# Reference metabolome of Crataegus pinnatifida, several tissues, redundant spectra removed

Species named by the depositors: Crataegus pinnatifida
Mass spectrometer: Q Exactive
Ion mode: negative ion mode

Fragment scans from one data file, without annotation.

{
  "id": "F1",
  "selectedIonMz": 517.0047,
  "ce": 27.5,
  "mz": [59.014, 78.959, 96.970, 174.993, 201.026, 217.003, 343.037, 359.014, 374.993],
  "relInt": [99, 4, 4, 36, 21, 100, 4, 11, 42]
}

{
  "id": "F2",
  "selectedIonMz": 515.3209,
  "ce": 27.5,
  "mz": [63.963, 177.095],
  "relInt": [100, 70]
}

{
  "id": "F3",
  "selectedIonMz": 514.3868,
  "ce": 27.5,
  "mz": [61.988, 455.353, 456.356],
  "relInt": [100, 4, 6]
}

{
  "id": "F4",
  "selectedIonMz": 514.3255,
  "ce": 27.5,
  "mz": [61.988],
  "relInt": [100]
}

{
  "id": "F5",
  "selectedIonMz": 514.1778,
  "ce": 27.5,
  "mz": [61.988],
  "relInt": [100]
}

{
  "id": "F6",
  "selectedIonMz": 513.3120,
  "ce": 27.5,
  "mz": [453.338, 455.354, 456.355, 513.312],
  "relInt": [5, 85, 7, 100]
}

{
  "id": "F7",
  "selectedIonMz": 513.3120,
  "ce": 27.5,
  "mz": [453.338, 455.354, 456.355, 513.312],
  "relInt": [5, 85, 7, 100]
}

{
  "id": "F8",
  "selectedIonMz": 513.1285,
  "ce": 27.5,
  "mz": [78.959, 96.960],
  "relInt": [5, 100]
}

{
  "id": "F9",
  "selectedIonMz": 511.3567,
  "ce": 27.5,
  "mz": [52.587, 54.895, 64.345, 74.872, 119.735, 149.920, 197.741, 249.321],
  "relInt": [79, 74, 79, 100, 98, 90, 89, 79]
}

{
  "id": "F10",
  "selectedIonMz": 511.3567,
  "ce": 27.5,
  "mz": [59.014, 69.029, 69.035, 92.101, 288.856, 511.350],
  "relInt": [74, 35, 36, 78, 42, 100]
}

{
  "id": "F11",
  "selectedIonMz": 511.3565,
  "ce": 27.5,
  "mz": [61.989, 161.024, 222.109, 490.836],
  "relInt": [28, 100, 25, 35]
}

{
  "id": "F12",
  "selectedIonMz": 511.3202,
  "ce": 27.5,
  "mz": [59.014, 61.988, 136.874, 183.102, 275.203, 291.234, 310.742, 475.346],
  "relInt": [8, 14, 6, 77, 38, 14, 7, 100]
}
